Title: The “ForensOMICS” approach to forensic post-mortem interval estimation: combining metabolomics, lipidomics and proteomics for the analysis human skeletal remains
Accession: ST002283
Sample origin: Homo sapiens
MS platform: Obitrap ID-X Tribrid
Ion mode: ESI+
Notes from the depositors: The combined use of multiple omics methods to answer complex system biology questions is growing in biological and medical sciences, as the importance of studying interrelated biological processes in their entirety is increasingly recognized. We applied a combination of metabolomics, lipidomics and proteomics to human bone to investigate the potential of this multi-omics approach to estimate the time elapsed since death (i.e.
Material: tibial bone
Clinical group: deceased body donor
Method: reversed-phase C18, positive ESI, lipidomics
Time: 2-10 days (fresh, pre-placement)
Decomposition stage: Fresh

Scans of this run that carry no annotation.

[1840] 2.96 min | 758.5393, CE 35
[89.059;900  108.880;529  113.998;480  117.048;512  129.122;605  133.086;999  143.885;642  177.902;647  302.229;882  483.056;810  508.859;937  582.206;929]

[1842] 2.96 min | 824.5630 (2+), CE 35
[137.859;109  147.165;87  147.334;118  147.343;144  147.353;313  147.364;313  147.373;185  147.383;87  147.393;98  171.294;137  173.459;771  180.815;106  194.099;108  227.200;817  255.231;999  285.566;99  381.269;122  393.784;112  410.253;117  607.532;118  1069.903;120  1475.110;196  1537.109;145]

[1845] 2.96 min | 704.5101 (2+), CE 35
[127.062;82  133.086;100  144.963;77  153.006;75  166.636;83  172.052;78  173.457;999  173.467;434  182.312;100  184.073;208  198.804;93  216.768;85  261.349;109  284.999;107  289.180;117  292.240;102  354.565;99  536.038;114  574.172;131  640.892;117  706.486;525  884.737;135  921.521;158  1003.348;121  1094.804;138  1097.633;131  1173.804;137]

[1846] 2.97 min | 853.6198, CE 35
[102.892;473  104.117;420  133.928;648  159.053;672  176.973;738  221.073;807  255.305;884  308.020;835  401.215;823  830.617;999]

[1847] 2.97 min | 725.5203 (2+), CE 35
[133.086;999  173.456;289  173.466;301  177.112;811  199.125;170  221.138;349  243.151;114  265.165;137  297.314;100  341.341;285  353.217;187  385.368;203  397.243;94  717.006;165  725.520;234  872.539;116  916.564;114  960.595;160  961.592;122  1004.615;98  1005.623;115  1037.771;101  1080.792;102  1124.820;104  1125.826;130  1212.872;115  1256.894;156  1257.906;123]

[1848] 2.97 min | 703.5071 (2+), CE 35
[131.070;76  133.086;999  147.359;89  173.455;76  173.465;133  175.096;75  177.112;519  184.073;60  199.125;80  221.138;217  243.151;68  265.164;86  341.342;140  353.217;58  385.369;85  569.354;57  694.992;59  695.496;67  703.510;137  873.546;55  916.569;64  960.589;76  992.742;58  1004.617;55  1080.798;82  1125.825;61  1168.843;61  1169.845;63]

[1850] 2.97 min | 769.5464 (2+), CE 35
[131.070;90  133.086;999  147.294;63  161.117;72  173.462;529  175.096;65  177.112;438  199.125;111  207.638;77  221.138;233  243.151;83  283.175;64  305.410;59  309.191;72  311.206;72  341.341;207  385.368;111  397.244;84  603.397;74  761.032;72  761.529;116  769.545;268  960.596;123  1004.627;72  1048.639;72  1124.834;74  1168.855;75  1301.927;67]

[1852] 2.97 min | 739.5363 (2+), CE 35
[131.756;88  132.567;97  133.086;399  138.176;96  163.027;101  173.463;999  177.112;168  256.168;138  260.711;128  287.942;122  288.424;134  303.969;125  347.334;155  361.680;127  448.866;148  576.907;165  739.531;275  845.979;132  895.687;144  1433.004;311  1434.012;504]

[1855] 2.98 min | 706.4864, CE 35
[87.044;454  89.060;999  133.086;758  184.074;490  189.815;411  209.824;400  643.459;402  666.479;469  706.496;819]

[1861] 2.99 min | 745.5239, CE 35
[89.059;999  90.920;500  93.049;542  93.132;401  94.074;457  107.936;506  113.068;591  115.040;534  120.862;614  133.074;592  133.086;670  133.958;813  143.960;628  163.153;799  307.733;837  394.430;976  458.907;821]

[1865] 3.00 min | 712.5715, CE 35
[87.044;180  89.060;999  104.941;89  133.087;584  176.982;90  177.113;376  221.140;227  240.977;99  245.158;106  261.323;114  337.275;119  344.285;107  413.220;98  444.887;96  491.376;122]

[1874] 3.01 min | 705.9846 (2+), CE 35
[126.293;76  126.310;61  128.752;63  130.117;70  147.984;74  167.765;81  169.490;72  173.456;606  173.466;501  174.468;81  177.864;75  184.073;235  185.108;82  197.897;77  204.603;72  243.431;74  246.851;76  278.993;79  327.485;85  629.377;93  707.491;999  956.648;115  1098.623;108]

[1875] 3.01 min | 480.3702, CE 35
[71.085;440  87.044;448  89.060;999  133.086;641  195.167;378  208.949;432  213.117;374  227.842;460  239.149;505  261.048;381  282.904;560  393.243;507  435.367;513  437.435;411  437.470;405]

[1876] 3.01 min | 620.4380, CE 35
[81.933;62  82.976;66  89.059;189  121.065;104  133.086;138  145.811;58  155.083;57  166.925;61  208.025;59  227.200;85  277.215;141  330.982;73  371.433;67  470.461;61  603.410;174  620.441;999]

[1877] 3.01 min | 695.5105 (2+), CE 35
[133.086;471  144.499;108  147.329;107  147.339;200  147.348;221  147.359;363  147.368;210  147.377;142  147.396;118  148.587;107  151.165;117  173.460;999  177.112;279  229.760;125  239.243;133  305.837;137  341.342;144  380.858;143  433.425;156  479.851;129  614.486;357  777.289;166  842.843;138  906.664;145  1311.809;144  1344.947;670  1345.959;975  1383.503;168]

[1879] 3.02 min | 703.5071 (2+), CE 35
[133.086;999  173.455;131  173.464;424  175.096;89  177.112;591  199.125;187  221.138;470  229.652;90  243.152;94  265.164;117  283.175;116  309.190;141  341.342;214  353.217;87  385.367;184  694.992;89  695.494;111  703.508;128  828.512;116  872.539;175  916.565;106  960.595;100  1005.621;96  1080.792;116  1081.796;93  1124.816;100  1168.848;101  1212.875;93]

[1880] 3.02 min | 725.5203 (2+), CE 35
[131.070;81  133.086;999  161.117;66  173.462;659  175.096;57  177.112;365  199.125;146  221.138;310  243.151;79  265.164;113  297.313;58  309.191;140  341.341;101  353.217;89  385.368;145  717.011;55  717.507;95  725.518;98  828.518;65  899.539;64  916.570;94  960.594;74  1005.627;66  1037.771;77  1069.268;64  1124.825;72  1212.882;82  1256.905;65]

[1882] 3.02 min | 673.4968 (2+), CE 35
[124.085;70  132.790;85  133.086;448  139.724;75  152.712;92  173.456;336  173.465;542  177.112;236  227.128;133  297.260;98  376.108;103  397.220;127  438.736;131  459.280;200  460.283;188  656.457;152  673.500;999  733.267;110  1130.696;143  1300.928;415  1301.932;387]

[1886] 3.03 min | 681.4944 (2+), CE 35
[127.541;54  133.086;856  134.089;152  146.484;56  173.460;999  177.112;327  178.115;135  187.234;71  199.125;80  204.832;79  219.195;79  221.138;142  222.140;90  229.651;89  243.654;69  265.165;87  269.022;84  283.175;82  396.387;89  547.482;79  547.838;110  673.981;132  682.997;92  833.037;89  842.278;84  919.230;101  1036.235;93  1082.795;137]

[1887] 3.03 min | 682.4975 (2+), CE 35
[133.086;680  134.089;131  173.460;999  177.112;194  178.115;145  191.334;133  200.704;128  221.138;131  229.143;189  275.040;137  337.274;270  428.270;166  491.374;335  531.406;317  532.954;165  538.054;146  543.693;140  574.767;165  621.400;173  630.488;139  667.535;158  792.395;153  833.465;174  921.520;204  965.556;205  1041.724;168  1080.744;166  1308.070;155]

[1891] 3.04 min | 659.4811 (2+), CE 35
[117.091;222  133.086;999  134.089;117  161.117;76  173.461;943  177.112;571  178.115;104  199.125;161  221.138;203  224.166;67  229.651;85  239.014;76  243.151;72  341.340;164  370.734;73  506.313;70  644.359;71  651.465;93  651.971;80  695.415;76  828.273;69  829.515;100  919.164;73  949.720;76  1081.799;100  1125.830;93  1144.859;69  1223.499;80]

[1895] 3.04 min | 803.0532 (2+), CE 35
[147.333;136  147.342;168  147.352;268  147.361;432  147.371;273  147.381;158  153.031;116  153.626;106  159.295;136  159.332;115  169.084;129  173.464;899  227.200;970  229.076;143  255.231;999  261.444;168  283.263;218  291.872;152  399.712;164  411.562;161  554.306;166  700.304;161  1583.551;201]

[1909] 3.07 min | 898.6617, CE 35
[109.101;440  142.144;454  142.881;431  143.115;431  162.873;469  250.106;527  323.887;557  390.652;737  551.393;999]

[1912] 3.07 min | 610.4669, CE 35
[89.060;999  201.018;798  201.031;793  219.838;718  281.304;728  299.181;760  362.025;665  415.249;762  460.791;764  492.111;627  541.094;706  565.850;730  583.720;779]

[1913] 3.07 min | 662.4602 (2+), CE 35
[133.086;243  147.335;241  147.355;706  147.366;440  147.375;385  147.422;191  147.495;203  167.829;197  173.456;799  173.466;898  179.878;184  180.385;187  196.180;223  210.419;237  211.950;184  224.488;209  272.241;197  280.527;216  597.671;243  662.464;999  789.440;305  877.494;482  878.503;280  997.687;256  1041.722;363  1042.735;270  1085.748;289  1086.757;334]

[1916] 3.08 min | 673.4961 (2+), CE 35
[120.320;78  133.086;488  134.275;89  150.223;81  162.852;89  173.455;436  173.465;604  175.096;101  177.111;302  206.112;96  217.584;101  241.216;123  256.923;116  261.604;119  288.195;127  312.127;111  389.206;133  459.278;212  460.281;141  512.585;121  673.498;999  876.967;143  991.404;158  1300.924;564  1301.930;639]

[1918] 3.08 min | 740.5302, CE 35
[83.888;146  88.046;176  95.085;182  110.995;228  220.083;328  223.771;315  241.121;341  321.686;328  376.972;373  441.247;756  493.389;999  538.748;450  586.411;414  589.151;429  740.527;500]

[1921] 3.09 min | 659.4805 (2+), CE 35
[117.091;233  131.070;101  133.086;999  133.174;80  146.509;69  146.589;80  147.891;66  173.461;702  175.096;83  177.112;486  199.125;112  210.408;104  210.423;93  221.138;410  221.640;102  243.151;135  327.202;117  341.340;243  461.896;94  641.541;101  647.065;99  651.471;158  679.410;149  828.513;152  916.558;122  1036.773;192]

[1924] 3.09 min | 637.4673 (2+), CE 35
[117.091;113  118.094;86  118.608;73  125.305;72  133.086;714  133.285;99  134.089;170  136.998;96  143.801;92  173.458;999  173.467;169  177.112;324  188.355;105  221.138;163  238.458;111  400.658;122  400.818;110  587.460;129  639.444;223  728.577;119  824.815;117  904.607;117  933.696;119  994.754;160  1163.336;123  1234.889;127  1248.671;131]

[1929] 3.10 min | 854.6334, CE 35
[95.016;306  95.085;478  100.851;480  109.101;500  114.994;407  117.942;468  122.117;422  125.051;472  130.845;435  143.892;564  145.975;522  163.147;684  227.128;949  245.138;568  439.267;776  507.366;999  551.679;674  580.938;731]

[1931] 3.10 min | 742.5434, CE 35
[87.044;415  89.059;412  90.008;266  105.963;395  130.906;428  133.130;374  137.911;522  143.972;416  198.212;506  236.732;465  242.258;662  259.031;574  283.125;547  301.273;992  311.295;999  423.243;668  445.300;603]

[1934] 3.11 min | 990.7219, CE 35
[102.043;357  107.140;431  188.238;574  224.867;568  293.211;999  561.097;766  562.264;626  650.710;724]

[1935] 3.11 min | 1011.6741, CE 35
[108.141;505  116.070;500  133.086;536  154.032;602  330.731;695  395.201;820  458.312;710  549.492;908  575.239;785  666.430;999]

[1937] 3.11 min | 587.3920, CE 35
[89.059;346  109.122;136  110.892;144  133.086;181  136.892;142  221.999;122  587.392;999]

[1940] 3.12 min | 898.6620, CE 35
[95.085;459  100.996;530  109.101;571  118.077;610  135.921;552  146.038;736  152.041;613  260.973;649  272.741;682  331.786;943  352.303;999  525.660;856  560.964;742  802.017;749]

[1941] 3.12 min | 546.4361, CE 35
[83.108;742  220.109;881  317.272;796  318.998;999  360.421;888  395.774;776]

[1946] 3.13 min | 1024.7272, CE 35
[203.794;878  229.938;843  287.326;962  291.119;981  328.998;880  367.911;955  807.458;999]

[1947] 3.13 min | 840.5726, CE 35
[98.021;64  106.097;78  115.857;73  121.965;69  133.910;74  173.785;86  177.124;94  178.798;97  184.073;237  227.200;245  237.802;120  253.158;100  293.211;107  339.672;121  351.305;107  365.878;89  435.664;119  549.621;107  639.228;104  840.568;999]

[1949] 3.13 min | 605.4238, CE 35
[75.023;38  91.895;33  161.158;38  196.090;35  237.247;41  248.822;36  334.068;39  348.717;48  531.078;43  587.458;37  589.973;36  596.218;46  605.422;999]

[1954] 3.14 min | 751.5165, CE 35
[89.929;18  96.932;21  127.162;26  184.073;31  186.024;32  197.846;35  232.843;36  258.720;37  288.145;30  535.066;38  751.516;999]

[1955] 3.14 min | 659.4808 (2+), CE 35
[131.691;87  133.086;738  142.860;91  147.327;95  147.337;112  147.345;146  147.356;428  147.366;270  147.376;208  147.385;120  156.911;132  161.522;108  173.454;194  173.463;999  177.112;145  188.732;131  237.476;161  301.469;124  352.884;150  428.518;142  692.058;145  828.516;185  954.864;149]

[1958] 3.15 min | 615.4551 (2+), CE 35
[117.091;150  124.080;60  131.070;92  133.086;999  134.089;63  173.454;117  173.462;693  177.112;432  221.138;175  238.043;50  243.151;82  265.164;70  309.191;68  310.444;50  341.341;51  384.302;52  386.371;58  480.802;57  536.709;51  576.857;54  606.939;67  609.381;59  695.522;50  717.855;58  740.461;136  860.672;77  992.739;65  1036.773;65]

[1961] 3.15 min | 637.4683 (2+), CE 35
[116.082;98  124.097;125  133.086;729  133.884;110  134.089;227  144.128;126  147.345;131  147.354;423  147.363;282  147.374;249  147.383;177  173.458;999  177.112;324  194.288;169  223.643;136  252.703;224  306.212;153  559.412;168  610.794;167  639.436;324  702.287;174  716.630;204  988.643;192  1239.272;178]

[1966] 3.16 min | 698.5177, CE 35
[89.060;931  102.111;579  106.121;618  214.810;637  259.171;999  364.817;629  461.941;647  564.527;672]

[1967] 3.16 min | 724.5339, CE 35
[87.044;999  159.013;833  184.953;822  200.123;790  231.902;836  309.231;745  457.974;856  484.256;888  683.162;955  683.479;907]

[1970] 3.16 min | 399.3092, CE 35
[63.890;51  75.912;52  92.886;47  299.880;42  300.855;51  357.957;43  383.208;49  399.309;999]

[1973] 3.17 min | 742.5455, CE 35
[89.059;426  108.887;425  121.872;356  126.113;464  127.863;474  138.048;500  207.135;606  311.293;999]

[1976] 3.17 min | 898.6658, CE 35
[99.029;447  99.875;490  105.938;488  115.060;490  124.048;680  136.167;660  161.003;720  169.893;702  173.890;618  179.902;676  232.015;776  367.044;999  385.165;945  399.374;801  469.527;796  572.301;859]

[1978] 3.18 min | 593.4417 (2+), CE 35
[117.091;120  131.070;78  133.086;753  134.089;138  173.457;999  173.466;703  177.112;421  199.125;144  199.627;112  221.138;267  221.640;98  222.142;91  265.086;78  309.192;114  341.341;136  342.345;87  353.217;92  354.095;84  385.366;97  398.247;86  585.433;105  591.354;98  636.386;101  724.439;112  754.870;84  905.693;135  950.719;123  994.743;116]

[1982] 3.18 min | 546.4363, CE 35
[75.944;695  88.972;496  133.085;560  134.955;602  298.341;559  433.306;639  511.393;999]

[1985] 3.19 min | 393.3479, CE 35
[72.081;999  129.102;668  295.883;153  322.133;135]
